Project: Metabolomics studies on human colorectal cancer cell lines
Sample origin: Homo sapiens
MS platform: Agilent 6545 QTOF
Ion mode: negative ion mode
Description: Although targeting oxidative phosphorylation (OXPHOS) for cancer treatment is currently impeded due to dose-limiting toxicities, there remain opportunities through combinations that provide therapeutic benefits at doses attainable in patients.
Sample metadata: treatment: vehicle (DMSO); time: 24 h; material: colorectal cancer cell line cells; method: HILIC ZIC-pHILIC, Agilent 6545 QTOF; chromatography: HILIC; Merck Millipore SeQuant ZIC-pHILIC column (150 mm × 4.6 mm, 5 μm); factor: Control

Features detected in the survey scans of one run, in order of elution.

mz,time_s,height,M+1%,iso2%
634.100,1820,2.6e3,-,-
234.956,1820,2.6e3,-,-
508.065,1820,2.6e3,-,-
406.924,1820,2.6e3,-,-
362.895,1820,2.6e3,-,-
207.012,1820,2.5e3,-,-
381.066,1820,2.5e3,-,-
136.937,1820,2.4e3,-,-
391.116,1820,2.4e3,-,-
589.853,1820,2.3e3,-,-
472.118,1820,2.3e3,-,-
274.883,1820,2.3e3,-,-
499.843,1820,2.3e3,-,-
692.827,1820,2.1e3,-,-
95.981,1821,9.3e3,-,-
339.222,1821,8.0e3,24,-
440.894,1821,7.3e3,40,-
484.880,1821,7.1e3,41,26
416.089,1821,7.0e3,-,-
817.145,1821,5.6e3,57,-
560.900,1821,5.4e3,-,-
338.901,1821,5.2e3,-,-
339.924,1821,5.1e3,-,-
329.092,1821,4.8e3,-,-
451.078,1821,4.5e3,-,-
726.108,1821,3.8e3,44,-
835.156,1821,3.6e3,58,-
344.062,1821,3.5e3,-,-
648.026,1821,3.3e3,53,-
716.603,1821,3.2e3,-,-
355.077,1821,2.9e3,-,-
411.089,1821,2.9e3,-,-
517.072,1821,2.3e3,-,-
224.020,1821,2.2e3,-,-
543.874,1821,2.2e3,-,-
563.859,1821,2.1e3,-,-
604.845,1821,2.1e3,-,-
95.992,1821,4.5e3,-,-
326.030,1821,4.4e3,-,-
500.840,1821,3.7e3,-,-
391.093,1821,3.6e3,-,-
318.888,1821,3.6e3,-,-
606.856,1821,2.8e3,-,-
259.922,1821,2.8e3,-,-
599.099,1821,2.7e3,55,-
617.165,1821,2.7e3,-,-
343.056,1821,2.5e3,-,-
621.827,1821,2.3e3,-,-
162.956,1821,2.2e3,-,-
254.002,1821,2.1e3,-,-
146.025,1822,9.5e3,-,-
1047.907,1822,6.7e3,-,-
379.908,1822,4.7e3,-,-
437.088,1822,3.4e3,-,-
189.031,1822,3.1e3,-,-
251.049,1822,3.0e3,-,-
376.031,1822,2.8e3,-,-
342.047,1822,2.6e3,-,-
648.821,1822,2.5e3,-,-
258.940,1823,7.1e3,-,-
787.181,1823,4.3e3,-,-
250.980,1823,3.6e3,-,-
257.925,1823,3.5e3,-,-
268.029,1823,3.2e3,-,-
483.908,1823,2.6e3,-,-
190.031,1823,7.0e3,-,-
191.018,1823,3.0e3,-,-
326.051,1823,2.8e3,-,-
298.156,1823,2.6e3,-,-
665.833,1823,2.2e3,-,-
708.095,1824,4.3e3,-,-
1007.001,1824,3.3e3,-,-
250.976,1825,3.4e3,-,-
498.978,1825,5.6e3,-,-
283.283,1825,5.1e3,-,-
146.040,1826,4.3e3,-,-
245.918,1826,2.4e3,-,-
331.001,1829,2.9e3,-,-
603.989,1829,2.6e3,-,-
424.911,1832,2.1e3,-,-
794.950,1835,4.6e3,-,-
416.112,1835,3.0e3,-,-
268.992,1835,2.7e3,-,-
380.998,1835,2.3e3,-,-
436.110,1837,5.0e3,-,-
325.204,1839,5.3e3,28,-
981.012,1839,3.9e3,-,-
828.990,1839,3.3e3,-,-
416.112,1840,3.4e3,-,-
165.017,1840,3.6e3,-,-
544.991,1841,3.3e3,-,-
608.099,1842,2.1e3,-,-
346.935,1842,3.0e3,-,-
297.172,1842,2.2e3,-,-
163.988,1843,5.7e3,-,-
262.988,1845,3.1e3,-,-
433.092,1845,2.3e3,-,-
562.899,1845,2.2e3,-,-
480.969,1845,2.1e3,-,-
345.939,1845,2.0e3,-,-
938.004,1846,3.5e3,-,-
494.993,1846,3.3e3,-,-
164.999,1846,5.6e3,-,-
394.998,1846,3.2e3,-,-
293.196,1846,2.0e3,-,-
166.070,1848,2.3e3,-,-
245.918,1848,2.2e3,-,-
311.188,1848,6.1e3,26,-
164.003,1850,3.4e3,-,-
331.001,1850,2.5e3,-,-
138.020,1850,2.5e3,-,-
603.960,1851,5.8e3,-,-
694.957,1851,4.5e3,-,-
247.450,1851,4.5e3,-,-
251.034,1851,3.3e3,-,-
581.959,1851,2.5e3,-,-
239.158,1851,2.3e3,-,-
135.985,1851,2.1e3,-,-
281.003,1852,3.5e3,-,-
208.990,1852,2.2e3,-,-
372.098,1852,2.1e3,-,-
436.109,1853,4.5e3,-,-
844.946,1853,3.5e3,-,-
373.104,1853,2.6e3,-,-
352.098,1854,8.9e3,-,-
444.996,1854,3.7e3,-,-
471.966,1855,4.6e3,-,-
233.039,1855,2.1e3,-,-
469.945,1856,3.5e3,-,-
87.007,1856,3.5e3,-,-
693.971,1856,2.3e3,-,-
394.998,1857,3.7e3,-,-
616.065,1858,3.4e3,-,-
433.067,1860,3.7e3,-,-
141.924,1860,2.4e3,-,-
245.004,1860,2.8e3,-,-
329.114,1860,2.2e3,-,-
644.959,1861,4.2e3,-,-
195.005,1861,3.2e3,-,-
234.001,1913,2.2e3,-,-
252.013,1915,2.5e3,-,-
435.082,1916,2.2e3,-,-
249.995,1918,4.3e3,-,-
417.075,1928,4.6e3,-,-
119.036,1939,8.7e3,-,-
805.986,1939,8.6e3,-,-
94.981,1939,3.8e3,-,-
94.993,1939,2.2e3,-,-
416.088,1939,2.2e3,-,-
